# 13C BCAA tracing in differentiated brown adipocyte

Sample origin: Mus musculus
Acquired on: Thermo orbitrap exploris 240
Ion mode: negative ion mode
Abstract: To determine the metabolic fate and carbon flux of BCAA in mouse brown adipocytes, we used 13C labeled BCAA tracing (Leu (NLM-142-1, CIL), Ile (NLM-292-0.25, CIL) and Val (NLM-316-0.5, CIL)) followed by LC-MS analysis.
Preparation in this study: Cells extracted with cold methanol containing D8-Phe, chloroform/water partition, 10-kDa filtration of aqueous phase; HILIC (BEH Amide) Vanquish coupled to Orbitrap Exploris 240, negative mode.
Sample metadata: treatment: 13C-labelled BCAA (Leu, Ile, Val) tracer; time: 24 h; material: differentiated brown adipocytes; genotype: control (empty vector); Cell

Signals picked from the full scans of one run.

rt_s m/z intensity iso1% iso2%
129 197.057 1.6e5 - -
129 202.091 1.5e5 - -
129 231.087 1.3e5 - -
129 197.012 1.2e5 - -
129 151.055 1.2e5 - -
129 195.008 1.0e5 - -
129 206.021 9.4e4 - -
129 305.023 9.1e4 - -
129 256.102 9.1e4 - -
129 111.009 9.0e4 - -
129 165.051 8.7e4 - -
129 143.071 8.6e4 - -
129 126.031 8.4e4 - -
129 202.055 8.1e4 - -
129 99.020 7.4e4 - -
130 166.059 1.1e6 - -
130 107.050 8.1e5 11 -
130 161.003 7.1e5 - -
130 151.064 7.0e5 11 94
130 227.202 3.7e5 18 -
130 151.040 3.6e5 - -
130 122.980 2.1e5 - -
130 234.098 2.0e5 - -
130 103.040 1.5e5 - -
130 234.976 1.2e5 - -
130 294.179 1.2e5 - -
130 234.008 1.1e5 - -
130 113.027 1.1e5 - -
130 207.005 1.0e5 - -
130 257.016 9.5e4 - -
130 202.098 9.5e4 - -
130 176.984 9.4e4 - -
130 235.120 8.8e4 - -
130 204.088 8.1e4 - -
130 275.057 7.8e4 - -
130 116.072 7.8e4 - -
131 314.928 1.1e6 - -
131 154.947 1.0e6 - -
131 202.074 7.1e5 - -
131 151.066 4.4e5 18 -
131 147.045 3.3e5 - -
131 253.021 3.1e5 - -
131 337.024 2.5e5 - -
131 365.117 2.1e5 - -
131 199.171 2.0e5 - -
131 392.905 1.5e5 - -
131 289.102 1.4e5 - -
131 228.065 1.4e5 - -
131 294.120 1.3e5 - -
131 145.087 1.2e5 - -
131 108.022 1.1e5 - -
131 338.964 1.0e5 - -
131 316.925 1.0e5 - -
131 173.082 9.6e4 - -
131 165.060 9.2e4 - -
131 136.040 8.9e4 - -
131 197.994 8.8e4 - -
131 215.015 8.8e4 - -
131 200.002 8.6e4 - -
131 311.902 8.6e4 - -
131 264.109 7.6e4 - -
131 248.114 7.5e4 - -
132 292.946 7.0e5 - -
132 235.082 5.1e5 - -
132 184.062 4.4e5 - -
132 256.961 4.2e5 - -
132 113.991 3.6e5 - -
132 455.142 3.4e5 - -
132 273.073 3.2e5 - -
132 305.045 3.2e5 - -
132 391.073 3.0e5 - -
132 325.045 2.5e5 - -
132 171.139 2.1e5 - -
132 383.022 1.6e5 - -
132 369.091 1.5e5 - -
132 365.065 1.4e5 - -
132 316.982 1.0e5 - -
132 329.081 9.9e4 - -
132 115.076 9.2e4 - -
132 407.047 8.7e4 - -
132 288.086 7.8e4 - -
133 309.071 7.7e5 16 -
133 365.011 4.5e5 - -
133 157.123 3.5e5 - -
133 203.032 2.7e5 - -
133 327.130 1.8e5 - -
133 214.049 1.7e5 - -
133 195.014 1.0e5 - -
133 294.943 8.4e4 - -
133 202.073 7.4e5 - -
133 339.094 2.6e5 26 -
133 213.077 1.6e5 - -
133 96.960 1.4e5 - -
133 196.025 1.0e5 - -
133 282.086 8.6e4 - -
134 202.085 9.1e5 - -
134 171.997 5.4e5 - -
134 116.973 2.0e5 - -
134 201.071 9.8e4 - -
134 167.060 9.1e4 - -
134 265.051 9.0e4 - -
135 266.045 3.0e5 - -
135 289.093 1.3e5 - -
135 226.013 1.1e5 - -
135 118.970 8.5e4 - -
135 216.991 8.4e4 - -
135 315.016 7.9e4 - -
136 253.000 7.0e5 - -
136 306.131 5.6e5 14 -
136 399.071 3.9e5 19 -
136 202.089 3.4e5 - -
136 228.956 2.2e5 - -
136 364.983 1.9e5 - -
136 373.021 1.7e5 - -
136 208.935 7.9e4 - -
137 255.975 6.4e5 - -
137 170.990 1.1e5 - -
137 204.036 1.1e5 - -
137 171.005 8.4e4 - -
137 95.025 8.1e4 - -
137 230.953 7.6e4 - -
138 264.048 8.8e5 - -
138 191.013 7.8e5 7 -
138 270.073 2.3e5 - -
138 245.114 1.6e5 - -
138 198.980 1.2e5 - -
138 109.942 8.0e4 - -
138 202.977 8.0e4 - -
139 295.104 2.9e5 - -
139 149.046 2.9e5 - -
139 114.995 2.7e5 - -
139 143.992 2.7e5 - -
139 271.059 1.8e5 - -
139 271.949 1.3e5 - -
139 202.095 1.1e5 - -
139 252.968 8.3e4 - -
140 289.095 1.2e5 - -
140 340.952 1.1e5 - -
140 273.056 7.8e4 - -
140 116.929 1.0e6 - -
140 203.033 7.8e5 - -
140 183.044 7.0e5 - -
140 393.130 3.4e5 33 -
140 277.012 1.9e5 - -
140 381.059 1.8e5 - -
140 201.017 1.7e5 - -
140 212.041 1.4e5 - -
140 238.991 8.2e4 - -
140 321.971 7.9e4 - -
141 261.038 9.8e5 13 -
141 351.050 3.9e5 - -
141 236.994 2.8e5 - -
141 87.045 2.6e5 - -
141 131.035 1.2e5 - -
141 316.036 7.8e4 - -
142 325.151 6.1e5 17 -
142 185.022 3.9e5 - -
142 149.046 3.4e5 - -
142 328.125 1.8e5 - -
142 317.099 1.5e5 - -
142 323.054 1.5e5 - -
142 247.059 1.4e5 - -
142 187.019 1.3e5 - -
142 329.088 1.2e5 - -
142 166.015 1.1e5 - -
142 227.060 1.1e5 - -
143 158.939 2.1e5 - -
143 271.083 1.4e5 - -
143 181.040 1.0e5 - -
143 331.973 9.7e4 - -
144 101.024 5.7e5 - -
144 179.989 5.5e5 - -
144 79.957 3.7e5 - -
144 366.061 2.6e5 - -
144 298.078 1.6e5 - -
144 133.030 8.0e4 - -
145 181.000 4.8e5 - -
145 219.990 4.0e5 - -
145 163.040 3.8e5 11 -
145 231.099 1.2e5 - -
145 268.079 9.6e4 - -
145 283.020 8.7e4 - -
145 121.033 8.0e4 - -
146 113.991 6.1e5 - -
146 217.018 1.3e5 - -
146 205.029 8.8e4 - -
146 183.038 8.7e4 - -
146 282.006 8.6e4 - -
147 182.989 1.7e5 - -
147 121.027 1.2e5 - -
147 219.006 1.0e5 - -
147 241.060 9.3e4 - -
147 186.077 9.1e4 - -
147 191.056 8.9e4 - -
147 94.981 6.6e5 - -
147 206.007 2.2e5 - -
147 193.072 1.6e5 - -
147 167.997 1.5e5 - -
147 265.048 1.3e5 - -
147 205.083 1.1e5 - -
